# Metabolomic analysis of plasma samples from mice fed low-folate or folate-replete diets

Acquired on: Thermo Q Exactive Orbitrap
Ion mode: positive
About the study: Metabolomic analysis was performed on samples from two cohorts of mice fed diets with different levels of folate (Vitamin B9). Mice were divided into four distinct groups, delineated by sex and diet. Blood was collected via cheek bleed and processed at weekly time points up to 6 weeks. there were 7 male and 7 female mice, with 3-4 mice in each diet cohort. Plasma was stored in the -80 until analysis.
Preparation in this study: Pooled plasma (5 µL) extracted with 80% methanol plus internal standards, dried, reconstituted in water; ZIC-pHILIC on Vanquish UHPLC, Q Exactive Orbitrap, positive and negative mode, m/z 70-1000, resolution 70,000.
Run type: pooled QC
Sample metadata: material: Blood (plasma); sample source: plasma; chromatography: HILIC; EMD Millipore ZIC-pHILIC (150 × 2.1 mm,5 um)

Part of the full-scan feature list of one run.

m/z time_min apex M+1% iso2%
149.023 0.30 1.9e6 - -
85.076 0.30 9.4e5 - -
146.980 0.44 1.7e6 - -
149.023 0.52 2.1e6 - -
89.060 0.52 9.1e5 - -
85.076 0.62 2.3e6 5 -
146.980 0.69 1.8e6 - -
114.091 0.83 7.7e5 - -
171.113 0.89 2.7e6 - -
85.076 0.93 1.4e6 - -
146.980 1.05 1.9e6 - -
89.060 1.07 9.1e5 - -
112.087 1.09 8.1e5 - -
124.087 1.15 2.9e6 - -
149.023 1.15 2.0e6 - -
89.060 1.17 8.6e5 - -
95.060 1.21 9.7e5 - -
112.087 1.31 8.2e5 - -
89.060 1.33 8.6e5 - -
124.087 1.35 3.6e6 - -
149.023 1.35 1.9e6 - -
144.982 1.44 4.5e6 - -
85.076 1.44 1.2e6 - -
627.534 1.54 3.3e6 38 13
885.366 1.54 2.8e6 48 14
904.589 1.54 2.6e6 54 23
86.951 1.54 1.6e6 - -
84.395 1.54 1.3e6 - -
887.562 1.54 1.2e6 51 -
89.618 1.56 2.5e6 - -
902.393 1.56 2.1e6 70 22
87.399 1.56 1.7e6 - -
869.371 1.56 7.5e5 57 -
87.286 1.56 6.5e5 - -
84.508 1.57 1.4e6 - -
768.551 1.57 6.4e5 67 -
854.566 1.59 7.4e5 55 -
782.567 1.61 6.4e7 50 -
806.568 1.61 5.5e7 51 -
834.599 1.61 2.0e7 48 21
832.584 1.61 8.3e6 57 -
84.284 1.61 6.8e6 - -
780.551 1.61 5.8e6 56 -
756.552 1.61 5.4e6 50 -
86.951 1.61 3.1e6 - -
89.618 1.61 2.7e6 - -
804.551 1.61 2.1e6 50 -
84.283 1.61 1.9e6 - -
90.066 1.61 1.8e6 - -
87.063 1.61 1.5e6 - -
89.729 1.61 1.3e6 - -
763.592 1.61 1.3e6 - -
796.583 1.61 1.1e6 48 -
92.732 1.61 9.0e5 - -
89.842 1.61 8.2e5 - -
768.587 1.61 7.7e5 - -
770.566 1.61 7.2e5 53 -
758.567 1.63 1.3e8 48 -
784.582 1.63 4.1e7 46 -
810.599 1.63 3.9e7 52 -
84.396 1.63 3.2e6 - -
772.583 1.63 2.4e6 46 28
830.569 1.63 2.1e6 52 -
734.568 1.63 2.0e6 - -
732.552 1.63 1.9e6 43 -
87.175 1.63 1.6e6 - -
794.603 1.63 9.7e5 44 -
86.950 1.63 8.2e5 - -
84.620 1.63 8.2e5 - -
87.287 1.63 8.1e5 - -
89.616 1.63 7.9e5 - -
792.588 1.63 6.6e5 57 -
87.511 1.65 1.6e6 - -
744.552 1.65 8.4e5 52 -
820.583 1.65 7.5e5 55 30
786.598 1.67 7.0e7 49 18
760.581 1.67 5.3e7 39 10
84.284 1.67 6.6e6 - -
87.399 1.67 3.2e6 - -
84.508 1.67 1.8e6 - -
800.614 1.67 9.9e5 45 -
90.177 1.67 9.4e5 - -
297.082 1.67 7.2e5 18 -
702.561 1.67 6.1e5 - -
310.310 1.69 8.8e5 27 -
746.567 1.69 6.9e5 42 -
282.279 1.71 2.1e7 20 2
376.259 1.71 1.0e7 22 4
703.573 1.71 3.6e6 43 12
223.064 1.71 9.9e5 - -
838.628 1.71 7.1e5 61 -
393.286 1.73 1.5e7 23 3
790.619 1.73 1.2e6 - -
701.557 1.73 1.1e6 - -
73.065 1.73 9.3e5 - -
735.571 1.73 8.9e5 - -
280.263 1.75 9.4e6 19 -
814.625 1.75 2.3e6 28 -
263.237 1.75 1.4e6 - -
279.232 1.75 8.8e5 25 -
552.403 1.75 8.1e5 41 -
239.164 1.77 2.4e6 19 -
814.684 1.77 6.8e5 - -
327.008 1.77 6.3e5 - -
254.248 1.77 6.1e5 - -
585.270 1.79 1.0e6 - -
524.371 1.81 5.9e7 - -
568.339 1.81 2.2e7 32 6
184.073 1.81 1.1e7 6 -
125.000 1.81 2.0e6 - -
550.387 1.81 1.2e6 44 -
256.263 1.81 9.7e5 - -
526.292 1.81 8.3e5 39 -
538.387 1.81 8.2e5 - -
811.666 1.81 7.1e5 - -
278.248 1.81 7.0e5 - -
546.356 1.82 9.3e6 30 -
548.373 1.82 1.4e6 35 -
296.258 1.82 1.4e6 19 -
344.243 1.82 7.0e5 - -
566.321 1.82 6.4e5 40 -
280.136 1.84 1.7e6 17 -
298.274 1.84 9.5e5 - -
544.340 1.86 3.8e7 31 -
191.164 1.86 3.7e7 10 1
525.375 1.86 1.7e7 19 -
115.112 1.86 8.6e6 9 -
173.154 1.86 2.5e6 14 8
156.138 1.86 9.8e5 - -
158.154 1.86 8.8e5 - -
454.293 1.86 8.1e5 - -
100.076 1.86 7.5e5 - -
542.323 1.88 3.4e6 33 -
510.355 1.88 1.7e6 37 -
228.196 1.88 1.5e6 - -
208.191 1.88 1.3e6 - -
496.378 1.88 9.0e5 - -
520.381 1.88 6.4e5 - -
522.356 1.90 4.5e7 29 -
269.099 1.90 7.2e5 - -
296.131 1.90 6.2e5 - -
496.340 1.92 1.5e8 27 4
520.340 1.92 1.2e8 28 -
237.148 1.92 1.7e6 - -
482.324 1.92 1.4e6 28 -
495.328 1.92 1.4e6 - -
813.680 1.92 1.3e6 - -
502.293 1.92 9.2e5 33 -
478.292 1.92 9.0e5 - -
294.242 1.92 6.1e5 - -
518.323 1.94 3.4e6 - -
251.185 1.94 6.0e5 - -
254.211 1.96 6.1e5 - -
238.099 2.00 8.4e7 15 33
494.324 2.00 4.7e6 - -
149.023 2.00 2.4e6 - -
476.306 2.00 1.6e6 25 11
519.327 2.00 9.0e5 - -
220.089 2.00 8.8e5 21 36
468.308 2.00 8.3e5 - -
149.117 2.04 6.6e6 8 -
144.982 2.04 3.2e6 - -
432.280 2.04 2.7e6 19 -
131.107 2.04 1.1e6 - -
124.087 2.06 4.9e6 - -
85.076 2.06 1.4e6 - -
343.295 2.06 8.1e5 28 -
89.060 2.08 8.6e6 12 -
125.015 2.08 6.4e6 7 29
388.254 2.08 4.3e6 19 -
198.185 2.08 1.5e6 17 -
222.068 2.08 6.3e5 - -
224.084 2.09 3.3e7 12 30
226.180 2.09 2.5e7 12 1
73.065 2.09 1.3e7 6 -
207.057 2.09 1.2e7 13 29
244.191 2.09 8.0e6 14 -
179.062 2.09 2.8e6 12 34
180.175 2.09 1.3e6 - -
208.170 2.09 6.9e5 - -
200.128 2.09 6.8e5 - -
344.227 2.11 5.1e6 17 -
327.201 2.11 2.2e6 15 -
91.075 2.11 5.9e5 - -
135.102 2.13 2.0e8 7 1
89.060 2.13 2.9e7 4 -
117.091 2.13 1.4e7 6 1
114.091 2.13 1.2e7 6 -
130.086 2.13 6.8e6 6 -
152.128 2.13 5.1e6 8 -
254.094 2.13 3.7e6 16 39
312.218 2.13 1.2e6 - -
283.175 2.15 6.0e6 13 -
300.201 2.15 4.9e6 15 -
212.164 2.17 3.6e6 10 -
346.222 2.17 1.5e6 - -
230.175 2.17 1.1e6 - -
253.100 2.17 8.2e5 - -
302.196 2.19 1.0e8 16 2
239.149 2.19 2.2e7 10 -
